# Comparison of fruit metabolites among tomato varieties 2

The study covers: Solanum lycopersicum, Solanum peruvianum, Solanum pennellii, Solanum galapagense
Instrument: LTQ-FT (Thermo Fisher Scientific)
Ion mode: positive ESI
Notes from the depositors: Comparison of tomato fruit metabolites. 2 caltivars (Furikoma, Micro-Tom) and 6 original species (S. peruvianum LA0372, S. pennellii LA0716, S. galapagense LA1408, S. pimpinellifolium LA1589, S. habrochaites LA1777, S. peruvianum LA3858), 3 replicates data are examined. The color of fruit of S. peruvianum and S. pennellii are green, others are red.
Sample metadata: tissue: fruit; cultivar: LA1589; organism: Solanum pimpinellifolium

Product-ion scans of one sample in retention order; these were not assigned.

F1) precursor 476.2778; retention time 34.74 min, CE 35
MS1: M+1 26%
335.301 (999)  458.133 (37)

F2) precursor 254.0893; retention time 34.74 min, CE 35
129.171 (50)  130.102 (111)  151.050 (698)  152.044 (999)  153.114 (107)
155.132 (62)  167.178 (58)  168.902 (85)  183.128 (71)  198.037 (183)
208.137 (84)  211.157 (56)  226.196 (118)  239.180 (230)

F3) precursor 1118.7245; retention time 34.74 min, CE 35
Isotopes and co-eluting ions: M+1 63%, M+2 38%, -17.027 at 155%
794.566 (588)  795.527 (210)  817.328 (664)  856.533 (366)  881.361 (301)
951.666 (403)  956.469 (999)  986.393 (141)  1100.454 (340)

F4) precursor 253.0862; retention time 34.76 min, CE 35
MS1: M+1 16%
150.991 (999)  152.049 (69)  197.143 (59)  225.283 (79)  235.081 (60)
238.135 (135)  239.104 (60)

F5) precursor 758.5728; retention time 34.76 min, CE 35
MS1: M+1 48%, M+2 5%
235.044 (143)  380.092 (78)  478.579 (214)  496.319 (528)  502.365 (558)
538.342 (266)  575.422 (382)  617.084 (112)  668.191 (81)  675.305 (79)
683.388 (73)  722.304 (174)  740.825 (132)  744.260 (999)

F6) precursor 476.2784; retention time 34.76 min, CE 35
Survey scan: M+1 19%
335.277 (999)  458.173 (43)

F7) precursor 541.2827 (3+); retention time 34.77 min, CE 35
491.379 (133)  497.894 (41)  509.690 (98)  525.676 (47)  582.679 (25)
680.033 (60)  736.504 (999)  737.460 (20)

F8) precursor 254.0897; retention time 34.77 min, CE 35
129.056 (47)  151.139 (999)  152.156 (858)  153.070 (103)  167.134 (52)
176.118 (56)  179.988 (40)  186.148 (53)  208.067 (169)  209.128 (60)
212.042 (42)  213.038 (57)  226.253 (111)  239.160 (366)

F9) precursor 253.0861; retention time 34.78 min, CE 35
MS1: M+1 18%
129.017 (125)  151.145 (999)  152.167 (42)  169.881 (27)  179.035 (24)
183.151 (30)  185.094 (67)  197.194 (57)  210.219 (29)  211.109 (46)
225.108 (137)  235.272 (63)  238.183 (185)  239.295 (50)

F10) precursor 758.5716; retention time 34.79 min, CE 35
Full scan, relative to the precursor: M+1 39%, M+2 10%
281.003 (274)  369.088 (266)  478.476 (648)  496.322 (874)  502.366 (999)
522.419 (277)  529.275 (165)  576.006 (164)  617.594 (171)  660.567 (134)
677.259 (100)  694.231 (347)  722.063 (98)  739.331 (209)

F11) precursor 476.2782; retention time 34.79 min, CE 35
335.239 (999)  458.134 (43)

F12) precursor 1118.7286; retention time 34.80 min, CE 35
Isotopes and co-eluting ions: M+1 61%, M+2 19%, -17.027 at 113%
465.230 (406)  661.221 (712)  792.601 (655)  809.416 (181)  834.347 (147)
937.309 (399)  938.397 (496)  955.081 (538)  956.334 (877)  985.517 (999)
1021.565 (110)  1064.183 (216)  1082.618 (285)

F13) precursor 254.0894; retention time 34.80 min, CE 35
151.090 (999)  152.132 (882)  153.154 (67)  167.045 (66)  170.208 (92)
179.196 (77)  180.162 (72)  190.934 (75)  198.186 (179)  208.196 (165)
218.104 (76)  226.180 (295)  236.294 (64)  239.151 (195)

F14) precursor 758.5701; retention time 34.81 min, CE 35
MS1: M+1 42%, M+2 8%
325.055 (88)  340.989 (143)  413.409 (100)  478.496 (97)  483.230 (78)
495.421 (71)  496.204 (290)  502.358 (999)  546.334 (149)  556.146 (165)
575.467 (340)  654.527 (196)  700.326 (164)  740.161 (363)

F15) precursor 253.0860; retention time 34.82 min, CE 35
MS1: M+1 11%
151.115 (999)  152.143 (94)  166.103 (38)  167.175 (23)  185.223 (29)
197.083 (44)  211.181 (20)  225.196 (104)  226.244 (22)  235.175 (88)
238.180 (156)

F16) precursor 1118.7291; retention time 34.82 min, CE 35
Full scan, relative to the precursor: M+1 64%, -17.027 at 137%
486.089 (88)  537.396 (53)  636.385 (61)  749.907 (298)  799.202 (174)
807.206 (388)  827.834 (62)  889.788 (94)  929.447 (130)  937.910 (79)
956.407 (999)  1028.202 (121)  1055.641 (383)  1067.533 (206)

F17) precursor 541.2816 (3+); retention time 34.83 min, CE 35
491.360 (128)  497.831 (27)  509.677 (87)  525.701 (44)  582.895 (21)
680.105 (45)  736.571 (999)

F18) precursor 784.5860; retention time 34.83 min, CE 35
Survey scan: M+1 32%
337.213 (270)  407.920 (346)  488.077 (256)  504.467 (740)  520.305 (371)
522.288 (342)  604.287 (871)  622.450 (256)  625.123 (220)  643.447 (999)
671.146 (268)  723.622 (520)  757.319 (207)  766.463 (223)

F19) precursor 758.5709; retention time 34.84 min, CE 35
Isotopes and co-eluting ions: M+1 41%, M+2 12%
281.113 (321)  478.443 (539)  496.458 (999)  502.401 (727)  520.298 (157)
575.284 (423)  596.010 (109)  632.338 (227)  653.301 (119)  695.941 (94)
699.242 (217)  740.304 (105)  741.523 (244)  749.327 (316)

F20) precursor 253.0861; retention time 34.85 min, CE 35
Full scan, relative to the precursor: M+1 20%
102.983 (25)  129.102 (110)  151.096 (999)  152.004 (60)  165.109 (24)
167.101 (71)  185.202 (49)  207.095 (60)  225.150 (66)  235.233 (95)
238.176 (201)  244.218 (22)

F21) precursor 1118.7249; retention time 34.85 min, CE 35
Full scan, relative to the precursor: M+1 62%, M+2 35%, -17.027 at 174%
482.126 (44)  571.586 (80)  617.589 (125)  681.096 (100)  750.515 (165)
794.440 (90)  848.043 (65)  908.591 (265)  919.396 (200)  956.242 (999)

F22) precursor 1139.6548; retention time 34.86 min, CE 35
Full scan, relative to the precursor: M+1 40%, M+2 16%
1010.479 (35)  1053.691 (21)  1081.558 (999)  1082.588 (26)  1121.592 (352)

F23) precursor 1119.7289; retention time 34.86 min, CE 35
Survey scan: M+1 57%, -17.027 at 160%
450.154 (359)  504.801 (285)  638.155 (385)  706.678 (320)  780.648 (451)
795.329 (234)  810.355 (241)  957.526 (707)  962.393 (999)  990.354 (565)
1014.509 (380)  1022.859 (321)  1083.169 (457)  1101.773 (386)

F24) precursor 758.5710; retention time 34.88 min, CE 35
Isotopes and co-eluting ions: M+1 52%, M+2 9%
415.237 (176)  478.279 (392)  496.215 (233)  502.128 (742)  502.729 (222)
517.491 (230)  520.407 (143)  553.603 (999)  558.220 (176)  575.577 (130)
596.394 (392)  702.180 (254)  721.917 (224)  740.550 (401)

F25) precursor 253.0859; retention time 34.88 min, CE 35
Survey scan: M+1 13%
103.135 (46)  129.082 (107)  151.034 (999)  152.077 (75)  168.883 (40)
178.799 (26)  182.195 (26)  185.235 (27)  197.034 (39)  208.195 (31)
225.147 (85)  235.205 (86)  238.150 (192)  239.029 (46)

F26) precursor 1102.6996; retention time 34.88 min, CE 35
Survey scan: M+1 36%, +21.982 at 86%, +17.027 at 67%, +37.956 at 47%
485.219 (192)  486.237 (110)  607.315 (74)  608.396 (138)  647.422 (297)
648.318 (239)  665.198 (685)  666.322 (999)  892.364 (89)  893.411 (110)
971.385 (70)  1044.384 (300)  1084.029 (108)  1084.689 (437)

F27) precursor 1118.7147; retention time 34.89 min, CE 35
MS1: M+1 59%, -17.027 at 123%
509.786 (117)  679.723 (253)  794.501 (139)  867.708 (317)  912.230 (251)
935.294 (298)  955.435 (115)  956.401 (999)  962.719 (227)  970.574 (230)

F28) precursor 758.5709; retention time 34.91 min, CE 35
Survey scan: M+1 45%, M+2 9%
281.062 (198)  405.462 (200)  427.470 (192)  496.362 (679)  502.340 (999)
520.385 (202)  557.524 (124)  561.099 (204)  575.218 (195)  617.389 (129)
651.726 (186)  668.584 (133)  737.364 (410)  740.740 (301)

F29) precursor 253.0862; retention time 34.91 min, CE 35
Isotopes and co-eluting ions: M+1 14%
105.051 (26)  129.022 (147)  130.025 (33)  139.101 (39)  151.125 (999)
151.949 (34)  183.122 (37)  185.152 (33)  193.236 (50)  209.804 (33)
225.182 (189)  235.259 (48)  238.146 (201)  239.172 (87)

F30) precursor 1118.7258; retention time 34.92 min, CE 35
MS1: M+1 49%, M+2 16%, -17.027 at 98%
437.990 (476)  610.742 (338)  638.126 (91)  757.649 (726)  825.107 (223)
827.148 (153)  937.336 (231)  955.878 (616)  1039.406 (230)  1056.644 (999)

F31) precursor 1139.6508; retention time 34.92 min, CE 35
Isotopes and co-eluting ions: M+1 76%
1010.523 (33)  1053.556 (31)  1081.573 (999)  1082.488 (27)  1111.520 (26)
1121.601 (348)

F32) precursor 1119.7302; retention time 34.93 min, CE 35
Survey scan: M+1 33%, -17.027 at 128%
520.969 (99)  635.619 (92)  682.241 (61)  796.529 (99)  828.039 (895)
936.823 (51)  948.765 (78)  957.409 (999)  971.195 (57)  1016.580 (85)
1019.457 (84)  1044.969 (80)  1073.613 (163)  1078.164 (98)

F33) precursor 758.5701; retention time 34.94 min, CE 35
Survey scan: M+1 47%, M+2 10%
327.115 (161)  332.203 (104)  443.462 (228)  478.332 (383)  496.318 (999)
502.285 (659)  520.246 (316)  530.007 (60)  594.196 (175)  595.140 (71)
615.528 (65)  673.570 (164)  736.359 (136)  740.229 (342)

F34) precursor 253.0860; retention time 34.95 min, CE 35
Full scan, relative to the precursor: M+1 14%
129.067 (164)  145.054 (23)  151.118 (999)  152.107 (57)  167.153 (30)
181.990 (36)  185.202 (56)  197.110 (111)  209.920 (26)  225.077 (143)
226.226 (60)  234.973 (72)  237.973 (171)  239.115 (71)

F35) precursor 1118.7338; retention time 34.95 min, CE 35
559.507 (299)  564.627 (234)  610.121 (162)  735.954 (226)  835.281 (442)
937.390 (811)  956.290 (127)  957.884 (999)  1100.760 (181)

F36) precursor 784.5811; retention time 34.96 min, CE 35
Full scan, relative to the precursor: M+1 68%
312.207 (207)  379.963 (203)  461.183 (339)  502.296 (444)  504.242 (439)
508.394 (204)  522.329 (999)  553.437 (293)  622.511 (343)  643.040 (409)
671.334 (218)  701.746 (394)  728.322 (388)  766.411 (770)

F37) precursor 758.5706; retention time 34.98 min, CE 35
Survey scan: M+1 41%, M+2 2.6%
281.162 (90)  342.308 (235)  354.694 (67)  434.251 (90)  478.418 (817)
496.419 (999)  502.352 (174)  519.301 (177)  575.672 (124)  616.516 (115)
617.552 (219)  696.293 (67)  736.276 (121)  740.488 (211)

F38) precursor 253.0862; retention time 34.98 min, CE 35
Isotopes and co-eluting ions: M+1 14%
129.071 (64)  151.126 (999)  167.027 (29)  169.097 (46)  179.149 (67)
197.073 (45)  225.211 (59)  225.883 (23)  234.785 (36)  238.102 (114)
239.132 (73)

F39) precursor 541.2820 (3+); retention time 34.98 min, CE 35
482.083 (32)  491.412 (170)  497.826 (70)  509.661 (147)  525.658 (98)
582.779 (33)  626.332 (24)  680.140 (76)  736.290 (999)  736.904 (678)

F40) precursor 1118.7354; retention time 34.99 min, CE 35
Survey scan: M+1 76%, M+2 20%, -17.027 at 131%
503.918 (182)  517.282 (137)  682.509 (163)  776.596 (300)  794.654 (293)
806.640 (135)  817.543 (162)  899.915 (259)  920.476 (326)  956.285 (999)
989.522 (639)

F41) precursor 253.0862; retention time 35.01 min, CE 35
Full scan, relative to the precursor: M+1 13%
106.970 (27)  129.061 (99)  151.060 (999)  177.136 (27)  179.064 (21)
182.144 (47)  185.012 (27)  196.986 (27)  208.069 (22)  212.169 (48)
225.201 (103)  235.135 (100)  238.140 (153)  239.013 (53)

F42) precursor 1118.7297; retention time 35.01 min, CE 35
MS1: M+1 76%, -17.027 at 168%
649.097 (168)  718.683 (198)  772.417 (177)  776.213 (243)  779.431 (65)
794.466 (328)  938.321 (464)  956.432 (999)  1100.669 (121)

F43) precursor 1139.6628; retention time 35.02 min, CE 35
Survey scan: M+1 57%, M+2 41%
1010.531 (36)  1053.640 (30)  1081.545 (999)  1082.554 (38)  1111.544 (24)
1121.571 (393)

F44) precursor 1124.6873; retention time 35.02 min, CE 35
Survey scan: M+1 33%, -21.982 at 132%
863.519 (22)  994.564 (67)  995.575 (63)  1037.602 (39)  1038.757 (35)
1065.626 (749)  1066.599 (999)  1067.544 (23)  1095.685 (28)  1096.630 (37)
1105.657 (158)  1106.609 (255)

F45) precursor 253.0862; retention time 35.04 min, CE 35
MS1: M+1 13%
103.043 (22)  129.092 (110)  151.065 (999)  152.175 (35)  169.194 (22)
180.986 (28)  197.188 (36)  207.038 (22)  210.922 (22)  225.220 (95)
235.047 (55)  238.155 (135)  239.049 (94)

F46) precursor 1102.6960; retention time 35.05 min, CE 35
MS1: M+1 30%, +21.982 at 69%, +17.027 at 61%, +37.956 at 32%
485.236 (131)  486.291 (268)  487.274 (59)  607.336 (76)  608.379 (139)
647.329 (184)  648.169 (209)  665.209 (623)  666.302 (999)  892.359 (66)
989.450 (78)  1044.458 (203)  1074.603 (69)  1084.607 (375)

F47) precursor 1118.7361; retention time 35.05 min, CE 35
425.239 (496)  809.219 (360)  827.379 (999)  872.183 (400)  955.752 (719)
989.185 (299)  1034.255 (421)  1082.674 (177)  1100.440 (253)

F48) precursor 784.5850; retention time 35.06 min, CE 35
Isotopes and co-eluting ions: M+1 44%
502.688 (804)  559.392 (442)  571.557 (608)  601.543 (552)  627.840 (542)
636.401 (403)  643.168 (703)  652.296 (584)  671.304 (329)  709.151 (384)
710.840 (663)  752.269 (579)  765.410 (655)  766.521 (999)

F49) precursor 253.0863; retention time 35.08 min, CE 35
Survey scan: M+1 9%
129.034 (140)  151.056 (999)  152.149 (24)  167.208 (63)  179.089 (43)
197.197 (93)  198.170 (30)  207.020 (94)  225.058 (135)  235.278 (175)
238.157 (236)  239.218 (32)  243.763 (28)  245.012 (39)

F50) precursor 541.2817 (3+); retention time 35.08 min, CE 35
491.350 (128)  497.914 (45)  509.675 (88)  525.671 (61)  582.794 (23)
679.794 (21)  680.435 (23)  736.521 (999)  737.407 (21)

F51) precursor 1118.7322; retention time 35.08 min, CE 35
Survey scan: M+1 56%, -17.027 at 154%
658.376 (70)  704.490 (186)  793.861 (110)  827.645 (343)  954.536 (129)
956.126 (413)  962.570 (185)  976.868 (482)  981.541 (198)  989.419 (999)
1006.737 (65)  1024.387 (209)  1064.118 (95)  1101.070 (176)

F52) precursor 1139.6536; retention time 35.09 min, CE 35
1010.457 (43)  1053.532 (29)  1081.548 (999)  1082.565 (25)  1111.536 (32)
1121.512 (375)

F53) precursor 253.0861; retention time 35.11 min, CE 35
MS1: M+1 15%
129.093 (111)  151.006 (999)  153.084 (27)  163.022 (29)  185.000 (40)
197.152 (67)  198.188 (26)  207.106 (54)  211.145 (29)  217.120 (45)
225.228 (94)  235.188 (117)  238.082 (178)  239.289 (28)

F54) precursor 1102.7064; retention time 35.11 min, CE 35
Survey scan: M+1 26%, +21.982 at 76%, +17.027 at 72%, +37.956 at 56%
485.273 (174)  486.327 (198)  607.428 (124)  608.282 (114)  647.356 (231)
648.353 (362)  665.280 (798)  666.293 (999)  892.386 (196)  893.237 (97)
971.478 (101)  1043.854 (125)  1044.507 (230)  1084.542 (468)

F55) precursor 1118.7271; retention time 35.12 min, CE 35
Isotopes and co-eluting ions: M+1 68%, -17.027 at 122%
328.386 (370)  827.409 (550)  838.066 (999)  840.373 (578)  902.790 (205)
909.681 (791)  956.741 (134)  1017.777 (145)  1055.012 (969)  1056.302 (122)
1060.519 (443)  1074.614 (386)

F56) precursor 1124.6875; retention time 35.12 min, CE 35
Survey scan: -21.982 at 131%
962.333 (22)  995.598 (59)  1038.662 (41)  1065.757 (130)  1066.649 (999)
1067.759 (52)  1096.706 (35)  1106.605 (306)

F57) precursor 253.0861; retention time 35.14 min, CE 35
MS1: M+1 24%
129.127 (94)  136.961 (22)  151.126 (999)  152.138 (111)  169.113 (20)
171.045 (38)  179.132 (29)  197.194 (21)  225.185 (143)  235.151 (54)
238.051 (105)  239.021 (56)

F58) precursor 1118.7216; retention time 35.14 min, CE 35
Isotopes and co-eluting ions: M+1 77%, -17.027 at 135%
487.470 (472)  572.256 (229)  596.081 (120)  617.302 (301)  671.180 (999)
810.426 (244)  834.298 (126)  880.551 (198)  883.622 (106)  920.244 (456)
956.745 (313)  1072.835 (769)  1100.760 (136)

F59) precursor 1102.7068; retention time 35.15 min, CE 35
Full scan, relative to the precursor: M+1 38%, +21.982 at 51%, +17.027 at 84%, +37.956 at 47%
485.450 (204)  486.313 (200)  608.280 (93)  647.219 (215)  648.321 (284)
665.301 (701)  666.316 (999)  892.364 (139)  893.278 (100)  971.504 (104)
1043.839 (96)  1044.567 (120)  1084.112 (125)  1084.716 (424)

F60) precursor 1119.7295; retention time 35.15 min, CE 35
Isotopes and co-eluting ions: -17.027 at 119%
339.093 (113)  626.292 (224)  646.458 (99)  656.246 (77)  674.839 (317)
681.457 (287)  695.330 (114)  795.188 (319)  828.147 (62)  881.232 (130)
957.380 (999)  1065.984 (330)  1072.138 (177)  1101.828 (275)

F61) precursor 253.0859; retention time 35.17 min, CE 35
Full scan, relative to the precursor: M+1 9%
129.150 (119)  151.051 (999)  152.079 (29)  167.091 (51)  179.187 (49)
195.238 (53)  197.209 (32)  211.036 (33)  225.137 (60)  226.079 (30)
235.162 (97)  238.093 (122)  238.939 (39)  244.224 (31)

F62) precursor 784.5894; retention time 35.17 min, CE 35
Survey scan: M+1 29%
363.209 (189)  373.318 (185)  502.123 (225)  522.115 (315)  552.337 (208)
604.521 (379)  621.885 (567)  643.311 (999)  696.319 (182)  705.650 (212)
712.750 (759)  738.457 (197)  766.297 (230)  767.203 (222)

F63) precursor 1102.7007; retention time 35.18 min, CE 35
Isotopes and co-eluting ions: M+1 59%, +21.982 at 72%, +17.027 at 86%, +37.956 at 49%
339.237 (111)  485.296 (182)  486.233 (240)  607.306 (79)  647.394 (194)
648.227 (202)  665.349 (839)  666.378 (999)  892.375 (93)  893.266 (95)
989.462 (85)  1044.360 (216)  1083.779 (80)  1084.666 (375)

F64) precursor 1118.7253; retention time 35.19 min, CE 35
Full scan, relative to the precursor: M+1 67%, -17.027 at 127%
537.099 (304)  558.950 (109)  681.241 (279)  682.363 (151)  762.813 (355)
781.781 (163)  784.373 (145)  794.620 (432)  827.379 (999)  849.649 (215)
938.442 (295)  956.512 (668)  989.466 (649)  1100.819 (289)

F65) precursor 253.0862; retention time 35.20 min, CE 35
129.075 (72)  130.016 (27)  151.137 (999)  152.121 (52)  169.099 (32)
191.180 (21)  197.133 (23)  225.267 (145)  235.109 (107)  237.995 (101)

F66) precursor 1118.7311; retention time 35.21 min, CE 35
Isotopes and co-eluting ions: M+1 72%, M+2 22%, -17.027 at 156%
393.249 (230)  425.097 (936)  521.257 (449)  588.236 (124)  591.187 (131)
610.799 (371)  724.432 (84)  746.513 (159)  816.615 (171)  824.330 (366)
956.460 (240)  989.621 (272)  1028.162 (130)  1096.731 (999)

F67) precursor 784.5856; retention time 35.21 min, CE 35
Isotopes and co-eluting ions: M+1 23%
492.365 (207)  502.524 (767)  504.353 (338)  522.291 (190)  530.491 (276)
538.846 (224)  552.220 (417)  599.059 (236)  622.552 (999)  643.385 (649)
686.790 (279)  709.685 (350)  753.015 (399)  768.744 (320)

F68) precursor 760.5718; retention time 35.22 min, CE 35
497.086 (122)  498.165 (42)  503.410 (33)  575.457 (999)  579.272 (31)
598.385 (96)  644.208 (28)  648.463 (32)  653.469 (41)  656.530 (83)
708.143 (31)  723.735 (28)  742.203 (99)  743.415 (38)

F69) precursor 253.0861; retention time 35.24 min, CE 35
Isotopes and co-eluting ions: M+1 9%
103.106 (21)  104.996 (23)  123.029 (24)  128.981 (101)  151.030 (999)
185.957 (37)  197.142 (132)  207.205 (32)  217.249 (22)  224.964 (147)
235.231 (74)  238.056 (187)  239.207 (61)

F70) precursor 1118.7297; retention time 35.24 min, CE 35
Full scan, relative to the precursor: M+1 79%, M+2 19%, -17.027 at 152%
486.178 (403)  541.189 (486)  576.277 (280)  629.629 (173)  681.316 (506)
827.375 (690)  847.145 (165)  866.652 (192)  956.105 (999)  989.894 (297)

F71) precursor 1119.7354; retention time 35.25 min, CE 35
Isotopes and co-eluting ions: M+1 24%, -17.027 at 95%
476.113 (116)  555.930 (597)  871.503 (321)  904.406 (256)  957.595 (999)
1083.258 (788)  1104.575 (174)

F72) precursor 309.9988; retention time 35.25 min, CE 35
174.972 (35)  177.055 (46)  180.072 (34)  202.075 (89)  203.983 (184)
208.167 (48)  209.130 (57)  211.055 (29)  244.098 (250)  245.119 (35)
246.068 (540)  247.127 (71)  267.985 (336)  282.036 (999)

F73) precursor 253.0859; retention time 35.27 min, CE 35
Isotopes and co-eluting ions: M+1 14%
103.107 (32)  129.139 (123)  151.051 (999)  167.105 (52)  169.160 (50)
171.172 (21)  179.049 (35)  183.166 (22)  189.146 (43)  190.146 (33)
225.283 (88)  235.227 (110)  238.082 (134)  239.007 (89)

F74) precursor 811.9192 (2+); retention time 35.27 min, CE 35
666.065 (75)  666.986 (138)  680.359 (411)  681.085 (441)  723.479 (169)
736.900 (773)  737.551 (999)  788.862 (233)  789.639 (67)  794.156 (151)
1164.613 (79)  1165.564 (135)  1166.517 (241)  1223.513 (79)

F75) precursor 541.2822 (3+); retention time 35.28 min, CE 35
491.364 (117)  497.922 (39)  509.666 (75)  525.730 (53)  626.224 (21)
679.983 (38)  736.506 (999)

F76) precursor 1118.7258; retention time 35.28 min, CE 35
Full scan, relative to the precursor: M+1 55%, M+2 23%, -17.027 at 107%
663.421 (840)  704.156 (748)  747.391 (561)  759.520 (431)  827.814 (839)
892.748 (938)  938.372 (624)  954.742 (640)  956.552 (794)  970.441 (619)
1074.790 (456)  1082.550 (999)

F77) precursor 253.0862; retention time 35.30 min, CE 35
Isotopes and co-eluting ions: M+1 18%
103.124 (56)  108.943 (25)  129.102 (115)  151.119 (999)  152.047 (62)
176.097 (29)  178.193 (27)  197.073 (71)  207.159 (60)  217.017 (22)
225.240 (58)  235.194 (79)  238.071 (198)  239.117 (24)

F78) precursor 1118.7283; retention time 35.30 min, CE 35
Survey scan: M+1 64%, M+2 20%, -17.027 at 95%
681.199 (128)  919.794 (71)  925.685 (144)  945.319 (308)  956.340 (999)
965.514 (270)  989.728 (192)  1047.823 (172)

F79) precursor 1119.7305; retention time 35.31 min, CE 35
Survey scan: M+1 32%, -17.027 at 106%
441.279 (299)  490.469 (272)  661.884 (373)  743.959 (367)  760.163 (166)
781.530 (202)  804.466 (305)  828.586 (386)  939.334 (238)  957.553 (999)
1061.802 (339)  1087.557 (380)  1101.205 (555)  1104.510 (141)

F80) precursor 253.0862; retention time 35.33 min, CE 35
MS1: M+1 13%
103.046 (26)  107.018 (27)  129.017 (101)  135.121 (40)  151.111 (999)
152.070 (49)  167.181 (56)  175.126 (98)  185.162 (34)  207.236 (39)
224.979 (101)  235.096 (43)  238.203 (136)  239.110 (49)

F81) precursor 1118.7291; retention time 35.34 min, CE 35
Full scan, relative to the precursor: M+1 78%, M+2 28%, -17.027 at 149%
576.465 (989)  663.961 (169)  680.328 (246)  682.018 (183)  790.521 (259)
794.824 (679)  956.660 (999)  989.451 (96)  1005.077 (423)  1056.818 (706)

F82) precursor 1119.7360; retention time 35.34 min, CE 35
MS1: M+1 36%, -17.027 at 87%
374.447 (262)  418.465 (444)  521.428 (494)  610.093 (312)  724.309 (173)
758.761 (541)  795.923 (346)  870.381 (251)  903.401 (867)  939.663 (147)
957.069 (467)  975.325 (648)  1083.454 (252)  1101.425 (999)

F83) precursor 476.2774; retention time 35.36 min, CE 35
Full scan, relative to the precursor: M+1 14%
261.227 (66)  335.334 (852)  415.160 (118)  458.127 (999)

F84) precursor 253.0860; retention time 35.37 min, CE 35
129.071 (85)  145.030 (39)  150.995 (999)  157.037 (37)  167.175 (39)
176.219 (54)  179.219 (99)  185.130 (75)  193.113 (63)  196.970 (87)
210.165 (56)  225.269 (90)  235.123 (73)  238.109 (109)

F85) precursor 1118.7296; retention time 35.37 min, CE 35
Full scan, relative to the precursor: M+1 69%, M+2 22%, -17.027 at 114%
485.269 (433)  697.883 (269)  794.479 (883)  827.224 (635)  867.580 (697)
956.354 (607)  1100.902 (999)

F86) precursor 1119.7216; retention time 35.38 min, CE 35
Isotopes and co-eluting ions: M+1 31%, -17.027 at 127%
585.235 (471)  693.372 (460)  730.985 (223)  768.727 (307)  794.564 (712)
795.517 (609)  821.681 (999)  869.208 (688)  936.816 (677)  957.434 (309)
1060.377 (471)  1062.700 (186)  1076.001 (136)  1102.735 (528)

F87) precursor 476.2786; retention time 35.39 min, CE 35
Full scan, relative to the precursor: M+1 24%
243.309 (31)  261.320 (52)  335.270 (742)  415.172 (79)  458.123 (999)

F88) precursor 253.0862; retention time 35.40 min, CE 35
103.129 (42)  151.083 (999)  152.186 (52)  167.164 (44)  175.113 (212)
193.134 (111)  197.150 (94)  207.163 (83)  208.145 (32)  217.094 (60)
225.150 (109)  235.007 (126)  238.170 (201)  239.171 (88)

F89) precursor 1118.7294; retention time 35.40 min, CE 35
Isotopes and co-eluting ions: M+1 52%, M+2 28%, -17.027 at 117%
553.080 (371)  793.203 (516)  794.193 (810)  837.134 (251)  865.022 (798)
923.327 (265)  954.732 (380)  956.739 (293)  997.634 (174)  1082.309 (999)
1101.027 (458)

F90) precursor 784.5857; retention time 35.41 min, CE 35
467.384 (292)  471.210 (325)  504.408 (468)  522.335 (999)  570.932 (374)
601.494 (421)  622.543 (744)  643.544 (939)  654.974 (374)  671.230 (381)
740.228 (663)  752.105 (316)  759.487 (365)  766.409 (300)

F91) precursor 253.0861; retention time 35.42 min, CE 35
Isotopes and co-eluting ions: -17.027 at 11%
103.070 (25)  109.119 (40)  129.122 (118)  151.105 (999)  175.213 (170)
176.188 (30)  183.223 (24)  193.047 (32)  207.200 (71)  225.099 (91)
235.173 (59)  235.956 (25)  238.067 (115)  239.286 (47)
